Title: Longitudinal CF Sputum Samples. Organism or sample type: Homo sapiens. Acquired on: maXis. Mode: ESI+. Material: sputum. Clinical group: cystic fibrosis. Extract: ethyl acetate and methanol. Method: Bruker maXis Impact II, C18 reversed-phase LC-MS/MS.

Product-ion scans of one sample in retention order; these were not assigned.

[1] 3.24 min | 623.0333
strong (>30%): 477.986 540.004 623.034
medium (5-30%): 415.977 541.008 558.003

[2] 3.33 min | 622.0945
strong (>30%): 226.113 540.008 558.016
medium (5-30%): 70.061 84.039 115.081 155.083 185.097 195.113 331.950 393.967 415.969 475.987 477.988 541.004

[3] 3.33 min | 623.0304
strong (>30%): 226.119 540.004 623.034
medium (5-30%): 84.037 98.053 198.120 283.141 331.961 341.184 351.962 393.975 413.975 415.975 455.990 475.993 477.985 541.015 558.023

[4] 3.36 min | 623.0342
strong (>30%): 477.991 540.008 558.015 623.027
medium (5-30%): 415.978 455.991 475.988

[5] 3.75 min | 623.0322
strong (>30%): 331.958 477.992 540.010 558.024 623.030
medium (5-30%): 292.924 353.959 393.975 455.982 475.987

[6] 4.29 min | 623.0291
strong (>30%): 393.972 540.005 558.019 623.033
medium (5-30%): 351.958 415.969 455.980 477.991 541.005

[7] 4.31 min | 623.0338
strong (>30%): 540.001 623.029
medium (5-30%): 331.959 393.979 415.975 456.000 475.996 477.988 558.014

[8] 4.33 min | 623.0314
strong (>30%): 393.970 475.996 477.989 540.001 558.014 623.031
medium (5-30%): 136.074 287.946 415.979 541.006

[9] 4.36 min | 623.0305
strong (>30%): 455.989 477.996 540.006 558.021 623.030
medium (5-30%): 136.077 251.119 413.981 415.965 475.988

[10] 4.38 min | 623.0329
strong (>30%): 455.992 477.982 540.005 558.022 623.032
medium (5-30%): 279.125 351.961 393.971 476.017

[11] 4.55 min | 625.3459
strong (>30%): 622.027
medium (5-30%): 120.078 209.081 233.130 393.971 475.984 477.991 540.013 623.031
weak (<5%): 86.093 267.122 558.026

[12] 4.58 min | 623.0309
strong (>30%): 477.993 540.012 558.023 623.032
medium (5-30%): 393.969 415.964 455.989 475.997

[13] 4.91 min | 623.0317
strong (>30%): 393.969 475.997 477.994 540.008 558.024 623.027
medium (5-30%): 338.175 371.963 395.167 413.979 541.012

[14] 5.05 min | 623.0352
strong (>30%): 477.996 540.004 623.033
medium (5-30%): 331.954 393.978 413.987 558.016

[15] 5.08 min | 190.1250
strong (>30%): 134.061 190.125
medium (5-30%): 77.996

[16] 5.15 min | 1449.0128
strong (>30%): 729.391 730.399
medium (5-30%): 438.237 535.289 536.292 614.329 615.334 632.342 633.344 731.397 876.464 877.458
weak (<5%): 264.170 439.236 517.281

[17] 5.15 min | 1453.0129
strong (>30%): 535.288 729.395 730.399
medium (5-30%): 438.236 517.274 536.296 614.332 632.342 633.343 731.397 876.462 877.454
weak (<5%): 420.225 439.240 615.339 712.376 732.389

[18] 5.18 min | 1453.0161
strong (>30%): 729.395 730.393
medium (5-30%): 438.235 535.288 536.296 614.325 615.324 632.339 633.342 731.408 732.396 876.468
weak (<5%): 517.290 634.348 877.467

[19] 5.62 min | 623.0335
strong (>30%): 123.033 413.975 455.994 477.990 540.014 558.013 623.037
medium (5-30%): 323.146 415.967 475.995

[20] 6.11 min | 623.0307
strong (>30%): 477.988 540.007 623.033
medium (5-30%): 123.040 125.991 179.066 413.977 475.994 541.011 558.015

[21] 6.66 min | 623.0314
strong (>30%): 237.109 323.143 455.992 475.992 477.989 536.019 540.008 558.020 621.425 623.029
medium (5-30%): 195.103 393.976 413.978

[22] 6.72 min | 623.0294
strong (>30%): 123.037 293.132 477.991 540.010 558.016 623.035
medium (5-30%): 197.078 323.143 455.982 475.990 541.021

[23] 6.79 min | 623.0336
strong (>30%): 137.057 477.990 540.008 558.016 623.029
medium (5-30%): 123.039 281.142 287.949 307.157 323.146 331.959 415.977 437.198 455.995 475.997

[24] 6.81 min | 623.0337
strong (>30%): 475.991 477.991 540.009 558.014 623.033
medium (5-30%): 163.074 227.065 233.129 295.153 415.975

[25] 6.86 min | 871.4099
strong (>30%): 437.197 453.167
medium (5-30%): 123.041 139.075 193.086 197.079 237.116 253.109 255.118 325.163 438.198 454.169 455.173 455.219 457.209 458.244 459.227 461.238

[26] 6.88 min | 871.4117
strong (>30%): 437.195 453.171
medium (5-30%): 269.141 438.197 439.210 454.172 455.174 455.216 457.208 457.239
weak (<5%): 255.119 281.141

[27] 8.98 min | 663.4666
strong (>30%): 663.467
medium (5-30%): 123.041 181.084 184.072 197.078 253.107 297.170 321.172 481.396
weak (<5%): 221.115 307.114 419.306

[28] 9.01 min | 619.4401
strong (>30%): 619.439
weak (<5%): 113.058 123.039 123.078 137.096 181.081 184.072 209.078 267.123 311.150 329.161 351.178 413.974 455.985 475.996 477.989 540.005 558.027

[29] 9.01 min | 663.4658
strong (>30%): 663.465
medium (5-30%): 99.040 115.071 137.059 193.083 197.081 209.080 223.096 481.388

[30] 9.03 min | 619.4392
strong (>30%): 619.438
medium (5-30%): 137.054 477.991
weak (<5%): 181.081 193.070 195.102 237.111 253.102 255.128 347.287 558.021

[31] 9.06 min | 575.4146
strong (>30%): 575.413
medium (5-30%): 115.069 181.080 223.090 255.125
weak (<5%): 99.040 277.107

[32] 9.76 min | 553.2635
strong (>30%): 553.257
medium (5-30%): 123.040 123.076 137.058 179.067 181.083 193.080 195.060 209.079 237.109 279.119 295.146 307.153 323.144 419.171 551.288
weak (<5%): 109.097 367.169

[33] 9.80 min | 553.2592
strong (>30%): 553.258
medium (5-30%): 119.084 123.038 123.078 181.084 193.079 223.093 237.102 267.118 281.139 295.141 309.126 309.164 313.166 321.165 419.191 550.629 551.289

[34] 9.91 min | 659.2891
strong (>30%): 659.288
weak (<5%): 123.043 165.086 195.064 197.077 209.077 223.095 237.110 267.120 296.148 341.127 345.154 385.185 391.177 526.188 582.228 583.244 639.317

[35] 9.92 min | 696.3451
strong (>30%): 581.244 659.288
medium (5-30%): 337.023 393.088 525.177 582.245 637.305 638.308 660.295
weak (<5%): 526.186

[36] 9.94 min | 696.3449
strong (>30%): 581.245 659.288
medium (5-30%): 337.025 393.088 525.183 526.189 582.244 637.312 638.308 660.295
weak (<5%): 123.039 692.506

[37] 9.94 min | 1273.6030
strong (>30%): 637.308 638.308
medium (5-30%): 581.243 582.243 639.315
weak (<5%): 637.378

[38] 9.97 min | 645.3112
strong (>30%): 97.059 99.076 113.057 121.061 123.039 127.073 127.112 137.052 139.071 177.076 193.084 197.080 205.082 211.099 223.095 255.119 267.118 323.145

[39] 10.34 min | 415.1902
strong (>30%): 116.049 172.115
medium (5-30%): 95.082 109.099 123.037 174.108 181.079 183.065 195.095 243.076 413.218 415.188
weak (<5%): 113.058 152.075 173.120 196.106 209.081

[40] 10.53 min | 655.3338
strong (>30%): 123.038 137.055 181.083 193.080 209.078
medium (5-30%): 121.059 165.051 183.062 195.097 197.078 221.114 223.094 237.110 251.124 255.121 267.119 295.149 341.154

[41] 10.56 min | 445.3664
strong (>30%): 445.367
medium (5-30%): 109.101 123.039 183.059 443.356
weak (<5%): 109.061 138.097 179.111 195.095 223.089 255.122 279.123 313.159 389.302 443.197

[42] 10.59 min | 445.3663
strong (>30%): 445.366
medium (5-30%): 95.045 99.038 109.100 123.038 123.076 137.055 197.082 237.147 255.125 443.280
weak (<5%): 223.095

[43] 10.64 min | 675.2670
strong (>30%): 407.144 675.266
medium (5-30%): 123.037 137.056 181.081 195.097 197.080 223.096 237.109 251.126 255.124 295.117 295.151 349.202 408.144 409.144 655.278 673.509

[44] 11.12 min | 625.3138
strong (>30%): 223.051 224.056 279.117 280.119 453.125 454.125 509.190 510.189 622.029
medium (5-30%): 215.144 237.109 241.064 253.103 271.207 272.207 336.180 511.191 566.250

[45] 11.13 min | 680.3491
strong (>30%): 643.294
medium (5-30%): 223.052 271.205 279.115 335.178 453.125 509.187 510.192 565.252 621.310 644.297
weak (<5%): 215.143

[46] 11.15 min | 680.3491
strong (>30%): 643.294
medium (5-30%): 223.051 271.206 279.116 335.179 453.124 509.187 510.191 565.251 644.297
weak (<5%): 621.313

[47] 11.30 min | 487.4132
strong (>30%): 487.413
medium (5-30%): 123.038 181.082 485.396
weak (<5%): 83.081 109.099 111.080 123.078 123.114 125.017 137.055 195.095 197.074 209.079 223.092 237.115 253.145 353.207

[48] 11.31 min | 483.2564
strong (>30%): 123.040 181.083 221.113
medium (5-30%): 121.059 137.055 163.069 179.069 179.104 193.083 209.075 225.075 237.107 253.138 255.114 265.104 281.096 295.151 481.237

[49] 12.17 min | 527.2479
strong (>30%): 123.039 137.055 181.082 193.082 195.099 209.077 237.107 267.119 281.133
medium (5-30%): 207.100 221.112 249.109 251.132 271.113 279.127 293.172 295.115 309.165

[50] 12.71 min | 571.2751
strong (>30%): 123.039 137.055 181.082 209.079 237.109 255.122
medium (5-30%): 183.060 193.082 195.095 197.078 211.095 265.107 267.124 313.162 323.146 325.164 329.154 569.493

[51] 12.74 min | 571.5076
strong (>30%): 571.508
medium (5-30%): 121.059 123.038 137.055 181.083 193.082 197.077 209.077 239.124 253.110 255.118 267.122 307.154 311.142 313.164 327.142 329.161 569.491

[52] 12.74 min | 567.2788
strong (>30%): 121.060 123.039 181.083 193.084 195.102 209.079 251.124
medium (5-30%): 137.051 179.066 197.078 223.098 237.112 253.144 267.121 293.130 295.119 309.134 325.161

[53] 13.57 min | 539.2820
strong (>30%): 282.279
medium (5-30%): 123.038 137.055 181.082 193.084 223.092 281.294 283.284 295.152 299.304
weak (<5%): 237.110 251.127 267.119 293.136 335.183

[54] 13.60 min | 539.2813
strong (>30%): 282.280
medium (5-30%): 121.060 123.038 181.082 193.083 237.111 265.144 267.121 279.119 281.296 283.284 293.138 299.306
weak (<5%): 137.055 235.128 295.152 539.289

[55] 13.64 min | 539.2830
strong (>30%): 123.038 282.279
medium (5-30%): 137.057 165.052 181.081 193.081 197.114 209.076 223.093 237.110 253.104 267.121 279.121 283.286 295.151 309.166 407.205 537.278
